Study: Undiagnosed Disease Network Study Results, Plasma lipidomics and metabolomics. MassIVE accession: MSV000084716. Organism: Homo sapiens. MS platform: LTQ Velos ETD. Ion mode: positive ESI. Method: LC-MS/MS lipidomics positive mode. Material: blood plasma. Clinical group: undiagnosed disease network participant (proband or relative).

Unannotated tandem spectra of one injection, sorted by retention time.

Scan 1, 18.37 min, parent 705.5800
125.000; 4
184.073; 100
185.077; 27
186.078; 11

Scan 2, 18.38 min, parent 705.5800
184.048; 100
185.008; 31
186.003; 12
686.550; 4
687.540; 12

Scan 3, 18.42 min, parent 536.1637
147.066; 16
149.045; 47
167.055; 6
221.084; 14
223.064; 11
225.043; 3
239.095; 4
281.051; 100
299.062; 64
326.966; 13
341.018; 16
344.977; 16
355.070; 3
359.029; 10
415.037; 54
503.108; 4

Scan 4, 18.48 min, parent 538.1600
147.065; 25
149.045; 75
151.041; 21
221.084; 16
223.066; 11
281.051; 87
282.051; 43
283.048; 100
299.061; 54
300.062; 24
301.059; 69
328.963; 16
341.016; 9
343.015; 21
344.976; 10
346.974; 19
359.028; 7
361.026; 15
415.035; 13
416.037; 14
417.034; 93
505.104; 8

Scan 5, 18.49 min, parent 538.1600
281.020; 9
282.032; 4
283.007; 13
299.146; 3
300.969; 3
504.188; 4
505.011; 41
520.080; 7
521.045; 100

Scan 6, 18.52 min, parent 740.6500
183.989; 100
184.979; 28
185.968; 9
599.451; 3
710.689; 7
722.542; 15

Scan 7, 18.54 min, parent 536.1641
147.066; 15
149.045; 46
167.056; 6
221.084; 14
223.064; 10
225.043; 3
239.095; 4
281.051; 100
299.062; 65
326.966; 13
341.018; 17
344.977; 14
355.070; 3
359.029; 10
415.037; 52
503.109; 3

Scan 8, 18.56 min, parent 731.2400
183.965; 100
184.963; 16
682.067; 16
712.541; 14

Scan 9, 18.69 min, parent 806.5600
125.000; 2
146.982; 26
184.073; 100
313.274; 2
600.507; 9
601.510; 4
621.486; 13
622.488; 72
623.491; 36
745.477; 3
746.480; 36
747.485; 20
806.559; 14

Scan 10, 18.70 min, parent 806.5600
184.048; 4
621.511; 3
622.494; 16
623.458; 5
745.762; 15
746.518; 100
747.392; 28

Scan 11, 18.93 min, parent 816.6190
184.063; 7
458.275; 2
502.496; 2
590.853; 3
631.034; 3
631.672; 62
651.075; 2
665.866; 2
675.474; 28
757.553; 4
758.523; 100

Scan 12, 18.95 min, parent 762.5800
125.000; 4
184.073; 100
185.077; 47
186.078; 49
187.081; 12

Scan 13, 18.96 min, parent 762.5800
183.956; 100
184.972; 54
185.953; 60
186.950; 12
188.034; 2

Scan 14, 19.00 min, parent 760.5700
184.049; 100
185.048; 30
186.039; 10

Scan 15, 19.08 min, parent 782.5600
184.035; 10
597.553; 3
598.461; 18
599.451; 6
721.643; 13
722.480; 100
723.402; 32

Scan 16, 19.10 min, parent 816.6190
184.025; 6
339.134; 2
341.230; 3
502.467; 6
503.976; 5
505.334; 3
526.252; 3
631.572; 30
674.235; 5
675.034; 16
675.651; 15
756.599; 2
757.568; 9
758.484; 100
780.710; 3
781.519; 17
784.411; 3
799.657; 7

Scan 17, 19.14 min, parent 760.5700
184.071; 100
185.063; 31
186.064; 10

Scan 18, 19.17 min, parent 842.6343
146.982; 34
184.073; 45
513.236; 3
637.518; 18
659.500; 100
783.492; 11

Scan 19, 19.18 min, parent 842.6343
657.418; 3
659.413; 16
783.358; 100
784.451; 17

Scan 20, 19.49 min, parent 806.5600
146.982; 49
184.073; 10
491.254; 4
601.520; 28
623.501; 100
747.494; 50
806.567; 27

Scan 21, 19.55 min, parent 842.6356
125.000; 3
134.120; 2
146.982; 8
184.073; 100
214.154; 2
492.266; 2
659.528; 15
676.665; 2
724.733; 2
783.521; 14

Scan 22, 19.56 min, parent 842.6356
184.081; 12
657.569; 6
701.489; 3
782.529; 19
783.467; 100
784.551; 87
810.604; 3

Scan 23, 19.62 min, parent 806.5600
146.982; 50
184.073; 17
491.253; 3
601.519; 28
623.501; 100
747.493; 52
806.567; 28

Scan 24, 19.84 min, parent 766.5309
91.054; 3
93.069; 2
95.085; 4
109.101; 3
117.070; 2
119.085; 2
125.000; 3
131.085; 3
145.101; 2
146.982; 2
184.073; 100
201.164; 3
328.263; 3
341.304; 24
395.315; 2
625.518; 27

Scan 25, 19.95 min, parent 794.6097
184.002; 62
611.446; 22
735.402; 100

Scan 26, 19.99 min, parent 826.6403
146.982; 6
157.167; 3
157.939; 4
160.996; 3
178.887; 4
184.073; 100
185.076; 4
186.076; 7
197.785; 3
207.067; 4
283.121; 4
317.907; 3
339.900; 5
380.883; 4
382.204; 4
398.298; 4
451.693; 4
472.306; 3
658.454; 4
664.234; 4
767.519; 4

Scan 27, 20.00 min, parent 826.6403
184.038; 23
185.870; 6
462.335; 11
490.297; 9
520.298; 6
543.122; 8
544.378; 17
603.595; 9
619.600; 7
641.480; 14
643.609; 11
741.635; 8
766.595; 8
767.471; 100
768.579; 23
780.546; 7
782.500; 8
790.404; 7
794.488; 26
796.586; 22
806.632; 6
808.721; 13

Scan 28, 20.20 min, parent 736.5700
125.000; 3
184.073; 100
185.077; 25
186.078; 10

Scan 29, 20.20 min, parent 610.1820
147.066; 5
149.045; 15
221.084; 32
225.043; 2
239.095; 8
266.999; 11
281.051; 20
285.010; 21
299.062; 13
326.966; 2
344.977; 3
355.070; 100
400.984; 16
415.037; 11
418.995; 4
489.055; 3

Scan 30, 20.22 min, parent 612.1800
147.065; 7
149.045; 22
221.084; 38
222.085; 11
223.080; 14
239.095; 10
266.999; 9
268.996; 8
281.051; 17
282.051; 8
283.048; 13
285.009; 18
286.010; 8
287.006; 13
299.062; 12
301.059; 9
355.070; 63
356.070; 44
357.067; 100
400.982; 8
402.982; 19
417.034; 13

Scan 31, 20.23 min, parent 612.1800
221.017; 4
222.177; 2
223.128; 2
281.051; 4
282.084; 2
283.018; 4
355.044; 60
356.062; 39
357.037; 100
371.084; 3
373.194; 5
579.092; 8
595.033; 5

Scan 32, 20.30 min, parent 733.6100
184.049; 100
185.048; 25
186.114; 10
715.555; 15

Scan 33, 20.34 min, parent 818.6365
184.052; 61
359.241; 3
478.356; 8
500.254; 8
504.442; 5
506.500; 2
524.340; 3
529.656; 2
676.355; 4
677.484; 10
689.865; 7
690.763; 3
758.090; 3
759.429; 33
760.514; 100
786.387; 16
811.312; 2

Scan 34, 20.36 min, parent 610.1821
147.065; 6
149.045; 18
221.084; 35
225.043; 2
239.095; 10
266.999; 14
281.051; 23
285.009; 26
299.061; 14
326.966; 4
344.976; 4
355.070; 100
400.984; 19
415.036; 9
418.995; 4
489.056; 2

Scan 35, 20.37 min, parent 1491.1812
713.479; 2
731.463; 54
745.589; 3
760.444; 86
774.476; 8
884.522; 2
943.489; 100

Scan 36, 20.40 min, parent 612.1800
147.065; 6
149.045; 21
151.041; 6
221.084; 39
222.085; 9
223.081; 17
239.095; 12
266.999; 10
268.995; 6
281.050; 18
282.052; 8
283.048; 15
285.010; 17
286.010; 7
287.007; 13
299.061; 13
301.059; 10
355.070; 66
356.070; 40
357.067; 100
402.982; 21
417.036; 15

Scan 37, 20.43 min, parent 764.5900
125.000; 3
184.073; 100
185.077; 45
186.077; 47
187.081; 10

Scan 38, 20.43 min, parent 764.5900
184.022; 100
185.014; 54
186.030; 53
187.013; 15
499.338; 3
577.485; 3
623.659; 8
636.900; 7
735.606; 3

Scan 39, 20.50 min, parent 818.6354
184.036; 17
504.400; 2
633.628; 12
677.530; 8
758.628; 2
759.586; 13
760.521; 100
786.597; 2
789.369; 2
798.535; 2

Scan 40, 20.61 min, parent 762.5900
184.006; 100
185.028; 29
185.995; 11
378.205; 13
385.231; 5
744.537; 3

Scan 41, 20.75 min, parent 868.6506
464.489; 5
502.386; 3
506.486; 2
683.587; 2
685.590; 3
783.646; 2
808.524; 10
809.535; 35
810.555; 100
831.494; 2
868.662; 22

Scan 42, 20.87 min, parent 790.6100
125.000; 3
184.073; 100
185.077; 41
186.078; 41
187.081; 8

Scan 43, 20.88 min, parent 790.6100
183.990; 100
184.979; 43
185.993; 44
187.009; 10

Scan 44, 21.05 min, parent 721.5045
97.022; 4
156.947; 4
171.876; 4
174.088; 4
184.073; 100
185.076; 10
189.020; 4
221.151; 4
237.174; 4
273.276; 4
280.299; 21
306.049; 4
312.368; 4
440.192; 4
464.222; 4
487.055; 6
626.815; 5
657.961; 4
691.836; 3

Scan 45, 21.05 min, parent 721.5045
184.009; 100
185.106; 15
198.206; 5
206.808; 6
280.318; 13
325.238; 6
426.348; 7
434.280; 5
495.403; 10
506.382; 7
525.436; 9
551.530; 6
578.566; 8
579.652; 9
580.687; 10
596.962; 6
597.665; 20
654.967; 7
663.464; 7
685.773; 11
687.260; 5
704.563; 9

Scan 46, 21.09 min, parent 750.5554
125.000; 3
146.982; 15
184.073; 100
185.077; 20
186.078; 8
359.258; 4
604.541; 5
626.518; 6

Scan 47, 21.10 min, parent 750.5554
183.996; 70
184.977; 15
185.955; 4
359.256; 14
361.136; 7
364.277; 9
387.333; 2
390.251; 35
392.222; 48
603.564; 3
604.537; 4
609.580; 5
625.511; 60
626.482; 100
627.463; 2
663.493; 9
707.556; 8
732.488; 12

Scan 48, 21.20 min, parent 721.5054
125.000; 2
184.073; 100
185.077; 28
186.078; 15

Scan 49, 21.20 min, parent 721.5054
183.983; 100
184.994; 26
185.965; 22
479.241; 3
480.335; 5
481.304; 3
597.478; 6
661.393; 4
703.663; 3
704.564; 4

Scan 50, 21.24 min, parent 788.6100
183.989; 100
184.995; 20
186.013; 8
504.218; 3

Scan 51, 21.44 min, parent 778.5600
294.283; 3
295.293; 3
385.246; 19
386.255; 33
387.233; 22
389.268; 9
390.266; 20
392.252; 71
393.246; 100
394.242; 46
637.663; 3
653.576; 4
759.556; 10
760.502; 30

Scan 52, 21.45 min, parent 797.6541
183.983; 100
185.014; 4
198.014; 2
613.474; 3
614.479; 2
737.441; 15
738.456; 13
755.421; 5
779.559; 16

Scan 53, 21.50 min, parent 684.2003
147.066; 9
149.045; 26
167.055; 3
207.032; 11
221.084; 47
223.064; 6
225.043; 25
239.095; 13
266.999; 9
281.051; 19
285.010; 16
295.103; 3
299.062; 12
341.018; 100
355.070; 69
359.028; 67
400.984; 17
415.037; 4
418.995; 5
429.088; 42
475.003; 7
489.057; 3

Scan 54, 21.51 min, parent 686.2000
147.065; 15
149.045; 54
221.084; 69
222.085; 19
223.080; 26
225.043; 42
239.095; 22
281.051; 26
285.010; 23
341.017; 100
342.018; 55
343.015; 95
355.069; 61
356.070; 43
357.067; 73
359.028; 64
360.028; 41
361.025; 75
402.983; 18
429.089; 25
430.089; 20
431.087; 54

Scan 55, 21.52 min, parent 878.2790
237.045; 23
311.097; 3
533.067; 2
607.083; 7
828.250; 12
829.171; 100

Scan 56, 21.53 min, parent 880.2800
163.060; 4
207.068; 2
223.064; 5
237.079; 100
238.080; 25
239.076; 23
311.098; 5
313.095; 2

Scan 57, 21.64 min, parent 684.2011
147.066; 9
149.045; 30
167.055; 3
207.032; 10
221.084; 47
223.063; 6
225.043; 25
239.095; 13
266.999; 9
281.051; 18
285.010; 16
295.103; 3
299.062; 13
341.017; 100
355.070; 70
359.028; 72
400.984; 19
415.035; 3
418.995; 4
429.088; 43
475.003; 8
489.057; 3

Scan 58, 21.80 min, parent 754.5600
295.311; 3
361.211; 17
362.204; 27
363.202; 16
392.221; 72
393.209; 100
394.185; 54
613.435; 3
735.562; 5
736.469; 26

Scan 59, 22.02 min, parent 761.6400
184.040; 100
185.051; 32
186.048; 11
742.771; 2
743.626; 24

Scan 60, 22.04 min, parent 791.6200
125.000; 3
184.073; 100
185.077; 29
186.078; 19
